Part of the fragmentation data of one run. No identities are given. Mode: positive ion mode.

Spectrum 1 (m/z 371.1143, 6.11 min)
{"mzs": [89.0271,105.0328,113.1343,138.0972,163.0751,163.0990,164.0821,168.9564,182.0879,262.2233,299.2645,351.2242,353.2789,371.1122], "intensities": [16,50,15,15,100,17,17,15,13,13,18,17,22,36]}

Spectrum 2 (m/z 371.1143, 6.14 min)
{"mzs": [97.0997,105.0342,106.0388,135.1132,147.1187,149.0988,163.0760,164.0726,175.1495,176.0599,244.1544,309.3033,312.0377,371.1124], "intensities": [24,79,19,15,14,14,100,15,20,14,16,16,16,58]}

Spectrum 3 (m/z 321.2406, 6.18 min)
{"mzs": [85.0240,99.0801,109.1000,135.0672,145.0875,151.0974,175.1420,177.0500,188.1056,205.1584,277.2214,305.1364,315.1949,321.2424], "intensities": [24,20,27,23,17,26,15,22,20,18,18,16,20,100]}

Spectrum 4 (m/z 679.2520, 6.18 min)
{"mzs": [83.0487,165.0878,175.1121,177.1110,207.1255,291.1458,291.2307,337.1032,365.1399,379.2494,655.0472,669.9116,675.4266,676.3879], "intensities": [25,23,27,54,28,30,42,59,100,27,28,26,36,30]}

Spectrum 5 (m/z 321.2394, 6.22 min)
{"mzs": [105.0321,111.1182,119.0885,121.1006,124.0417,129.0642,189.1579,223.1345,224.1292,301.1479,303.1730,303.2910,305.2258,321.2376], "intensities": [19,29,27,25,30,27,20,19,22,21,23,27,22,100]}

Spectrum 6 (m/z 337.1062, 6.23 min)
{"mzs": [105.0688,119.0841,139.0769,162.0748,171.1115,173.1468,184.0735,201.1159,203.0182,245.0730,263.2430,319.2977,335.2200,337.1023], "intensities": [20,28,20,17,20,24,20,30,20,18,19,22,19,100]}

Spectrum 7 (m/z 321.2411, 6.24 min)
{"mzs": [81.0766,111.1180,149.0960,189.1002,208.1173,215.1249,221.1929,239.9649,263.2005,275.2010,303.2246,319.2151,319.3115,321.2388], "intensities": [11,10,14,13,9,12,15,12,11,11,10,11,11,100]}

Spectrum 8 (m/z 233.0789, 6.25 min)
{"mzs": [105.0360,175.0885,176.9458,215.2067,233.0792], "intensities": [12,17,5,14,100]}

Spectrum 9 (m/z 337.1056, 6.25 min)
{"mzs": [97.0994,101.0958,129.1025,131.0923,139.1495,149.0984,151.0936,215.1045,241.0737,254.1049,263.2354,309.2115,316.1345,337.1043], "intensities": [17,19,18,21,20,19,21,14,16,16,21,20,16,100]}

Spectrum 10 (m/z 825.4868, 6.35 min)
{"mzs": [125.0953,184.0749,227.1287,245.1376,260.1632,271.1531,313.2738,314.2755,483.3646,484.3690,501.3809,529.2374,822.4861,823.4825], "intensities": [20,30,73,100,21,41,78,37,79,25,34,21,51,29]}

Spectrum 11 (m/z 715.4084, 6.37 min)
{"mzs": [119.0905,125.0968,171.1269,199.1400,261.1788,267.1588,281.1532,291.2328,313.2725,349.2019,437.3255,455.3705,456.3716,485.2871], "intensities": [24,32,22,30,25,34,44,22,34,22,22,100,63,22]}

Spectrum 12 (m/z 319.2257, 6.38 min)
{"mzs": [95.0868,124.0239,138.1436,151.1481,199.1689,214.0952,241.1388,283.1804,283.2642,284.2624,300.2016,317.1234,317.2088,319.2210], "intensities": [13,5,15,10,8,12,12,7,9,10,7,7,16,100]}

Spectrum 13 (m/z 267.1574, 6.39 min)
{"mzs": [99.0856,109.1016,121.1049,138.1273,159.9848,195.9723,210.1969,222.1893,249.1110,249.1519,249.1864,250.1430,251.2056,267.1560], "intensities": [12,18,15,16,10,13,10,11,11,11,11,12,12,100]}

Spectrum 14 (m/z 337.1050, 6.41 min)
{"mzs": [95.0969,123.1167,127.1195,151.1095,167.1109,177.1347,189.1256,215.1405,227.0971,288.0819,291.1761,319.2417,323.1140,337.1010], "intensities": [14,17,18,17,24,18,17,19,18,17,17,22,21,100]}

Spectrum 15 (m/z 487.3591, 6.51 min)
{"mzs": [90.0634,95.0863,97.0662,109.0663,117.0910,133.0875,160.1084,208.1349,211.1249,261.1244,453.3614,469.3337,485.3429,487.3590], "intensities": [8,7,7,7,7,9,7,7,7,7,8,9,15,100]}

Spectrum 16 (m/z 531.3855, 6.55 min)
{"mzs": [127.1529,205.0921,227.1259,241.1205,270.9170,277.2205,287.1625,306.2148,319.2267,353.2332,528.4589,529.2761,529.3611,531.3855], "intensities": [5,4,7,5,4,4,4,5,5,5,5,5,14,100]}

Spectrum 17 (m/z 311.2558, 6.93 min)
{"mzs": [95.0851,101.0620,125.0998,149.1353,166.1594,167.1106,177.1636,197.1174,203.0610,219.1074,247.2479,287.2774,293.2493,311.2533], "intensities": [8,7,8,8,7,7,7,9,7,8,10,9,9,100]}

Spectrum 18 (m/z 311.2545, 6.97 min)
{"mzs": [97.0976,99.0818,107.0851,109.0892,115.0720,141.1631,153.1256,185.1532,199.1129,204.0183,205.1947,212.2491,220.9830,293.2774], "intensities": [68,51,100,53,62,60,53,60,72,53,51,62,53,85]}

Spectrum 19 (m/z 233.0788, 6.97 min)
{"mzs": [96.0779,97.1016,157.0814,169.9516,174.9860,191.1489,197.9653,209.0956,215.1136,217.1190,233.0777], "intensities": [20,19,17,12,17,24,4,23,22,23,100]}

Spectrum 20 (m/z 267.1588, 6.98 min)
{"mzs": [109.1038,137.1321,167.1053,189.1279,191.1077,223.2059,263.1622,267.1550], "intensities": [20,22,43,23,18,14,26,100]}

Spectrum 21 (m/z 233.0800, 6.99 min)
{"mzs": [101.0580,122.0603,139.1099,165.1085,202.0491,233.0784], "intensities": [11,13,9,9,9,100]}

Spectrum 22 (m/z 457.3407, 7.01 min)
{"mzs": [109.0639,121.0973,145.0967,151.9451,161.0978,173.0998,177.1689,209.1908,221.2260,237.1358,247.1289,275.1753,365.3400,441.3715], "intensities": [82,95,74,77,72,79,100,87,77,79,74,90,90,85]}

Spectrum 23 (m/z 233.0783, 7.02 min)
{"mzs": [115.0700,135.0900,217.1074,233.0782], "intensities": [15,4,14,100]}

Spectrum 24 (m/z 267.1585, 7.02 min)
{"mzs": [97.0938,111.0826,129.0938,143.1101,152.0581,165.1649,174.1284,179.0052,191.0913,209.1255,233.1506,237.2216,249.1460,250.9977], "intensities": [81,83,61,69,42,61,75,58,39,69,100,67,58,64]}

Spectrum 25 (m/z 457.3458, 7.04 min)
{"mzs": [85.1010,105.0730,167.1079,187.0632,188.1024,229.1842,234.0789,244.9984,333.1852,339.2577,439.3554,441.3209,455.3467,457.3501], "intensities": [9,9,8,9,9,9,10,9,10,10,10,10,22,100]}

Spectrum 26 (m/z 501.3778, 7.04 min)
{"mzs": [173.9891,181.0520,201.1132,222.1363,229.1389,245.1262,260.1761,269.2317,297.2454,443.3019,481.3407,499.2544,499.3607,501.3730], "intensities": [10,12,12,12,10,11,12,10,10,10,10,12,17,100]}

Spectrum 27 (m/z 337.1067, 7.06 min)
{"mzs": [93.0685,159.0025,167.0590,169.1711,218.9923,219.0171,256.0519,297.2247,319.2730,321.2794,335.2055,337.1022], "intensities": [14,21,12,10,15,9,19,3,12,11,11,100]}

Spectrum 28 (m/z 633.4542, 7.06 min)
{"mzs": [173.1364,184.0844,230.1226,235.1281,243.1440,317.1759,331.2431,399.3255,407.3224,447.2350,463.3304,577.9799,631.4393,633.4562], "intensities": [6,9,8,7,7,12,7,7,6,7,7,7,11,100]}

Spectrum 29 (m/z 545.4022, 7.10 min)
{"mzs": [107.0827,199.1799,210.1562,227.1260,235.0787,255.1789,257.1519,262.1288,289.1326,319.1867,319.2294,526.3976,543.4454,545.3982], "intensities": [7,7,7,8,7,6,6,7,6,7,7,10,7,100]}

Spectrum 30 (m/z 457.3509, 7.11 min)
{"mzs": [99.0816,125.0883,164.1116,169.0801,211.1910,215.1306,219.0949,281.1696,285.1573,424.3091,437.3602,455.2206,455.3544,457.3495], "intensities": [10,10,12,12,12,11,13,11,13,12,11,11,14,100]}

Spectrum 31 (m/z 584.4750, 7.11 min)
{"mzs": [81.0711,117.0886,141.1628,205.1059,267.1567,269.9731,313.2833,340.2478,377.2534,457.9184,529.3873,537.3959,567.4384,582.8674], "intensities": [62,56,65,54,81,73,67,67,58,69,58,56,100,58]}

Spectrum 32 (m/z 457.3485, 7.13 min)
{"mzs": [97.0663,107.0851,111.0825,131.0857,149.0719,183.0833,204.1321,241.1236,267.1508,277.2271,371.2175,423.3589,441.3099,457.3503], "intensities": [8,10,8,8,11,8,9,8,9,8,10,8,15,100]}

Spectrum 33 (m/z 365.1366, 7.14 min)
{"mzs": [107.0737,109.0996,151.0962,165.0982,195.0286,217.9150,241.1298,245.1822,248.2037,275.0859,324.2023,347.3323,348.3186,365.1380], "intensities": [22,18,27,16,19,19,28,15,14,20,22,21,24,100]}

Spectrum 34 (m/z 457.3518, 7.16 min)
{"mzs": [94.0741,125.1287,141.1301,149.1327,161.1331,167.1053,187.1421,227.0816,245.2290,295.2094,327.3223,368.3454,419.2999,457.3485], "intensities": [10,9,10,10,9,12,13,11,17,15,10,10,11,100]}

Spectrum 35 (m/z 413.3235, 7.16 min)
{"mzs": [93.0743,94.0625,96.0897,119.0950,175.1336,185.1261,197.0837,233.0684,249.1459,279.2468,285.2556,411.3074,411.3635,413.3246], "intensities": [8,8,8,7,8,8,7,6,8,8,7,23,11,100]}

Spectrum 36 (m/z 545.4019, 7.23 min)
{"mzs": [162.0953,166.1004,189.1143,245.1380,337.1079,339.2927,435.2922,452.7778,509.4379,527.3290,542.4772,543.3635,543.3959,545.3987], "intensities": [16,20,17,17,20,26,22,18,20,17,17,20,20,100]}

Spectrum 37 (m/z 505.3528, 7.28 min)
{"mzs": [151.0820,191.1763,199.0959,199.2027,209.1646,231.1022,245.1321,251.1299,265.1464,279.2532,294.2518,471.3504,483.2670,505.3488], "intensities": [28,24,23,27,29,23,29,27,22,45,23,24,22,100]}

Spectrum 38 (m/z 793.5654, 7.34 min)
{"mzs": [173.1555,175.1337,184.0753,209.1131,285.1582,325.2971,340.1424,363.2115,595.4174,631.4692,731.4767,790.5490,791.4669,793.5634], "intensities": [7,6,6,6,8,7,6,6,6,7,6,6,7,100]}

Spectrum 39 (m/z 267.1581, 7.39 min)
{"mzs": [97.1035,109.1016,115.0742,167.1052,177.1687,226.9884,233.1565,233.2264,264.9063,267.1569], "intensities": [18,20,29,26,20,15,18,17,13,100]}

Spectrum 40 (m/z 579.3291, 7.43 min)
{"mzs": [180.9896,199.0058,216.9904,219.0058,235.0013,236.0089,237.0503,244.9842,262.9961,319.0586,449.1943,505.2566,523.2668,579.3332], "intensities": [56,12,27,14,48,10,13,13,100,11,18,14,15,43]}

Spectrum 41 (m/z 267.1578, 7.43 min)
{"mzs": [183.0922,186.1200,195.1797,200.1071,211.1172,212.1370,215.8893,231.1338,249.1470,257.1409,265.1540,267.1586], "intensities": [18,19,18,18,21,18,16,8,23,23,17,100]}

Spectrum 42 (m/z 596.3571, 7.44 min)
{"mzs": [175.1317,180.9899,191.0082,216.9909,231.1398,233.1759,234.9997,244.9809,262.9973,381.1378,429.2118,577.3411,579.3384,580.3319], "intensities": [28,76,27,43,28,35,52,44,82,32,35,27,100,36]}

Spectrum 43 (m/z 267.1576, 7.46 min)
{"mzs": [97.0979,133.1025,136.0619,184.8017,193.1897,249.1561,250.1630,250.9605,251.1777,267.1567], "intensities": [7,15,12,4,12,27,19,11,12,100]}

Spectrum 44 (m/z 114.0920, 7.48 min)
{"mzs": [113.9598,114.0913], "intensities": [12,100]}

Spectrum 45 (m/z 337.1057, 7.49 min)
{"mzs": [117.9742,121.0635,153.8610,154.0908,171.9359,180.1368,256.1988,277.2838,311.1379,319.2590,335.1220,335.1804,335.2059,337.1046], "intensities": [12,18,7,6,13,16,18,13,12,15,12,13,11,100]}

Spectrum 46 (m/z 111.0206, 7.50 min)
{"mzs": [88.0040,100.9520], "intensities": [100,82]}

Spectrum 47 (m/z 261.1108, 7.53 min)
{"mzs": [164.1430,189.0243,191.0696,203.1806,245.2265,259.0023,261.1106], "intensities": [4,18,16,16,12,8,100]}

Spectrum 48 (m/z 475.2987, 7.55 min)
{"mzs": [93.0743,113.0983,251.0474,252.0519,262.2264,307.1078,319.2982,363.1724,364.1734,419.2295,420.2369,431.3519,473.3122,475.2969], "intensities": [15,15,61,33,19,96,16,100,24,58,34,19,20,73]}

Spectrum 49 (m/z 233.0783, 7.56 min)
{"mzs": [173.0501,191.1024,233.0782], "intensities": [28,16,100]}

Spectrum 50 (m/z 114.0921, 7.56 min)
{"mzs": [114.0618,114.0924], "intensities": [17,100]}

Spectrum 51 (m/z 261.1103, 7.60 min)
{"mzs": [127.1125,167.1054,174.9914,214.1073,220.8796,238.8809,256.8877,261.1116], "intensities": [21,8,11,16,18,22,10,100]}

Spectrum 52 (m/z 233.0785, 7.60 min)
{"mzs": [124.0862,206.0230,233.0813], "intensities": [23,9,100]}

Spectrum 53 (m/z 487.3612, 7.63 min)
{"mzs": [109.1062,111.0787,192.0344,213.1128,231.1229,232.1276,276.0852,293.2836,313.2754,395.1433,469.3534,470.3553,471.3423,485.3474], "intensities": [24,21,18,66,100,34,21,19,28,18,89,18,26,45]}

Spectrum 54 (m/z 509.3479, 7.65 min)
{"mzs": [133.0870,134.0878,165.1270,207.1114,211.1287,227.1275,281.2115,283.1792,319.2315,414.2075,491.3804,493.4114,507.3158,509.3466], "intensities": [19,6,6,6,8,7,7,7,7,7,8,24,11,100]}

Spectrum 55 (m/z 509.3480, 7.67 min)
{"mzs": [137.1301,143.1103,195.0706,209.0787,215.1914,253.1417,265.1435,282.2905,283.1678,315.2864,350.3366,493.4040,507.3265,509.3441], "intensities": [60,27,27,26,32,30,31,30,26,30,26,62,47,100]}

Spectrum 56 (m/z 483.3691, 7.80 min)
{"mzs": [95.0845,107.0876,124.1243,125.0962,135.0835,143.0725,153.0729,171.1018,173.1790,189.1105,190.1131,227.1279,480.0028,483.3692], "intensities": [3,4,3,4,3,3,3,3,3,6,3,13,3,100]}

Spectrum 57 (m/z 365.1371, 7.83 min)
{"mzs": [109.0997,145.0487,175.1232,189.1280,201.1585,243.1007,244.1016,267.2780,283.0369,347.3124,349.2040,349.2636,363.2533,365.1360], "intensities": [26,20,16,13,17,12,11,13,22,18,15,18,10,100]}

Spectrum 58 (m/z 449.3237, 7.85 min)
{"mzs": [125.0972,224.0273,226.2115,229.1111,231.1746,245.1660,277.1833,287.2596,297.2274,313.2657,429.3820,431.3627,447.3001,449.3222], "intensities": [11,10,10,12,9,9,10,12,12,8,9,11,16,100]}

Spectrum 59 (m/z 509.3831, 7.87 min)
{"mzs": [97.0998,127.1508,141.0522,176.1315,189.1310,235.1805,257.2551,261.1957,333.2983,355.2816,466.3325,506.3587,507.2536,509.3861], "intensities": [18,25,22,21,20,20,18,19,20,23,20,21,20,100]}

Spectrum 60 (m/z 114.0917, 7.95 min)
{"mzs": [113.0962,114.0923], "intensities": [28,100]}

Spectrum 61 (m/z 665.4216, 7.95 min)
{"mzs": [125.0999,127.0789,159.1148,184.0711,191.1079,222.1127,229.1572,290.8700,330.1824,409.1815,477.3234,505.3532,663.4838,665.4266], "intensities": [28,28,31,27,27,32,31,34,29,50,35,37,32,100]}

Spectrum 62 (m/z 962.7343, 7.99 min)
{"mzs": [115.1102,117.0950,140.1094,159.1367,173.1544,233.1437,239.1817,256.1531,259.1226,291.2152,329.0926,437.3151,959.6067,962.7391], "intensities": [86,44,44,46,100,75,46,47,42,43,47,46,43,97]}

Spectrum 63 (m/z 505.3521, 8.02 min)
{"mzs": [155.1009,204.1690,223.1286,224.1262,249.1081,262.1197,266.1004,268.1640,295.1819,359.1237,467.3427,470.3741,503.3589,505.3502], "intensities": [14,16,16,18,15,17,16,21,16,20,15,18,16,100]}

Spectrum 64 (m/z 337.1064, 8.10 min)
{"mzs": [190.8991,207.1055,229.1637,273.0889,332.6956,334.2557,335.1762,335.2395,337.1042], "intensities": [9,6,4,8,3,3,13,7,100]}

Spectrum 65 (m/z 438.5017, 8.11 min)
{"mzs": [191.1937,215.1874,233.2182,247.2016,266.0592,269.2357,279.2677,287.2341,353.3068,366.3542,422.3571,428.2299,436.3161,438.5075], "intensities": [22,34,24,22,20,20,22,24,20,22,24,28,25,100]}

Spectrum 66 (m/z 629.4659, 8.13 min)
{"mzs": [189.1129,199.1047,227.1288,239.2396,314.2686,355.2110,373.2206,441.3700,467.3260,469.3468,470.3531,483.3698,611.4486,612.4614], "intensities": [93,33,85,46,46,57,100,37,36,35,32,82,68,46]}

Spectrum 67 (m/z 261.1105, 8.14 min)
{"mzs": [85.0532,119.0843,172.0900,199.1160,238.9178,243.8901,256.8877,261.1095], "intensities": [19,22,12,16,12,12,12,100]}

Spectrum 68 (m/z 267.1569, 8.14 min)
{"mzs": [111.1309,125.0598,161.1181,171.0856,185.1100,203.0213,222.1779,250.1152,251.1651,267.1552], "intensities": [12,14,4,20,13,14,12,12,16,100]}

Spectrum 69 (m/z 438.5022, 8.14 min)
{"mzs": [107.0893,125.0620,173.1601,201.1585,203.1689,217.1867,229.1812,245.2230,289.2250,289.2487,327.0524,350.1686,377.2663,438.5025], "intensities": [17,20,16,14,16,13,17,19,14,13,13,27,22,100]}

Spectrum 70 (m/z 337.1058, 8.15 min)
{"mzs": [156.9918,199.0149,201.1247,207.1223,223.0635,243.2314,317.2164,318.1677,319.2745,320.2135,321.2264,335.1550,335.2097,337.1068], "intensities": [6,4,11,12,7,10,11,4,14,8,5,6,7,100]}

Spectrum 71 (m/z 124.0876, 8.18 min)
{"mzs": [123.0901,123.1210,124.0873], "intensities": [23,32,100]}

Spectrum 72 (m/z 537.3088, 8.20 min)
{"mzs": [97.0663,123.0413,162.1384,193.1034,219.1663,251.1745,461.2669,477.3496,519.4199,535.3254,535.3620,535.4061,535.4406,537.3108], "intensities": [29,25,40,29,27,25,40,32,32,38,41,43,38,100]}

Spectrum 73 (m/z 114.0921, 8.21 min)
{"mzs": [114.0919,114.1235], "intensities": [100,22]}

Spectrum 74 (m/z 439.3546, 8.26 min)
{"mzs": [95.0502,123.1232,139.1124,184.8907,187.1478,191.1547,215.1771,259.1879,259.2520,269.2384,305.1567,343.2163,425.3245,439.3594], "intensities": [21,20,19,22,21,19,23,18,26,24,22,24,23,100]}

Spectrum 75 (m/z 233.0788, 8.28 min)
{"mzs": [101.0611,151.0801,189.1858,190.0002,192.9571,193.1175,215.1550,217.1459,233.0785], "intensities": [24,20,11,5,12,14,20,21,100]}

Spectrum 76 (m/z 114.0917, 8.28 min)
{"mzs": [114.0918], "intensities": [100]}

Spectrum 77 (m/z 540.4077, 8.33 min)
{"mzs": [81.0302,97.0645,115.1130,117.0920,173.1530,174.1586,175.1327,193.1451,231.1946,232.1971,233.1746,291.2162,521.3785,540.4085], "intensities": [21,19,48,38,100,44,23,17,24,15,35,18,16,15]}

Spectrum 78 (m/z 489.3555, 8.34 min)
{"mzs": [167.9689,177.1132,179.0426,189.0912,200.8338,233.1140,234.1253,235.1301,285.1347,477.8632,487.3308,487.3444,487.3577,489.3539], "intensities": [7,8,9,9,7,56,13,7,7,7,9,11,15,100]}

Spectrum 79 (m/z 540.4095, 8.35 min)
{"mzs": [81.0319,115.1128,117.0902,173.1160,173.1522,175.1310,214.1335,231.1929,233.1760,234.1369,234.1718,309.2298,311.2275,369.2599], "intensities": [13,36,39,25,100,63,11,26,33,13,11,16,11,11]}

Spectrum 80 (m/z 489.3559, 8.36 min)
{"mzs": [132.0449,205.1574,233.0812,233.1158,234.1182,235.1261,267.1505,287.1418,305.1256,361.1945,362.1921,371.7774,473.3142,487.3296], "intensities": [49,42,39,100,37,45,41,46,39,55,44,38,96,69]}

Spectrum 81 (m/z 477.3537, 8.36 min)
{"mzs": [108.1157,151.0746,299.2568,306.1273,314.2784,362.1981,442.3080,475.2929,477.3542], "intensities": [4,7,6,10,9,13,8,7,100]}

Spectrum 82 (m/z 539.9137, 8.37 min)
{"mzs": [115.1120,115.1320,117.0897,159.1390,173.1534,175.1316,231.1942,233.1768,249.2015,269.7019,291.2169,307.2488,365.2890,425.3110], "intensities": [61,30,43,16,100,47,22,17,25,19,24,18,21,17]}

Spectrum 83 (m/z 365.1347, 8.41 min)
{"mzs": [101.0598,117.0930,139.1119,173.1203,173.1543,187.0981,201.1607,214.0135,249.1485,252.1690,253.1344,307.2082,347.2149,365.1340], "intensities": [13,17,14,15,20,14,13,15,13,18,13,22,19,100]}

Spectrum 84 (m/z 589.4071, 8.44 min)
{"mzs": [133.0790,174.0309,175.1387,183.1075,218.0295,286.1609,331.1523,333.1709,395.3715,419.3077,462.3619,587.4084,587.5424,589.4018], "intensities": [10,11,11,14,11,10,17,20,10,10,13,12,11,100]}

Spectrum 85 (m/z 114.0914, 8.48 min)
{"mzs": [114.0891], "intensities": [100]}

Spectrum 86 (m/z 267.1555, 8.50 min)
{"mzs": [85.0682,99.0465,124.0778,137.0954,169.1200,194.1543,209.1397,222.2380,246.0228,267.1563], "intensities": [13,10,9,7,8,6,6,8,6,100]}

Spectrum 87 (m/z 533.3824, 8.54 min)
{"mzs": [115.1217,121.8936,123.1191,168.1192,179.0725,249.1060,289.1412,321.2093,337.1072,422.0341,513.4028,531.3528,531.3903,533.3823], "intensities": [20,18,17,24,15,13,20,15,14,13,17,15,15,100]}

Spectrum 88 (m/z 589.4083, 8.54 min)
{"mzs": [148.9874,158.0895,205.1985,233.1727,247.0484,277.1752,291.1596,333.1632,333.1973,365.1966,559.2820,587.4490,587.5426,589.4088], "intensities": [22,17,16,16,19,18,23,19,19,17,19,18,49,100]}

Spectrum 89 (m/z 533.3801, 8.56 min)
{"mzs": [95.0854,99.0446,206.1296,237.1428,241.1556,305.0951,305.1438,308.1079,317.2139,431.8936,486.2820,530.3445,531.3957,533.3823], "intensities": [8,10,9,8,8,9,9,10,11,8,9,12,14,100]}

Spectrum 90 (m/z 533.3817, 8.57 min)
{"mzs": [99.0860,111.0786,113.1365,160.1214,186.1223,201.1305,226.1677,279.1689,473.3688,518.4227,531.3549,531.4145,531.5363,533.3823], "intensities": [14,13,16,11,14,15,13,13,13,14,17,15,15,100]}

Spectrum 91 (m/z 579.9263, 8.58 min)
{"mzs": [81.0357,115.1129,117.0913,173.1516,183.0999,189.1463,204.1041,211.1283,214.1571,265.2604,333.1712,563.3834,577.4144,578.4073], "intensities": [40,92,100,40,37,39,45,38,44,37,38,45,53,43]}

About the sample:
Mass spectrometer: maXis
Study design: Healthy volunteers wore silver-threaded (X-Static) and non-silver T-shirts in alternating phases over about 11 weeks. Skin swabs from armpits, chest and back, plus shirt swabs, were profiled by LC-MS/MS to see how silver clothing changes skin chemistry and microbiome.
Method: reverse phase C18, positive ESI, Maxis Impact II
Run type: blank
Study: Lululemon clothes study
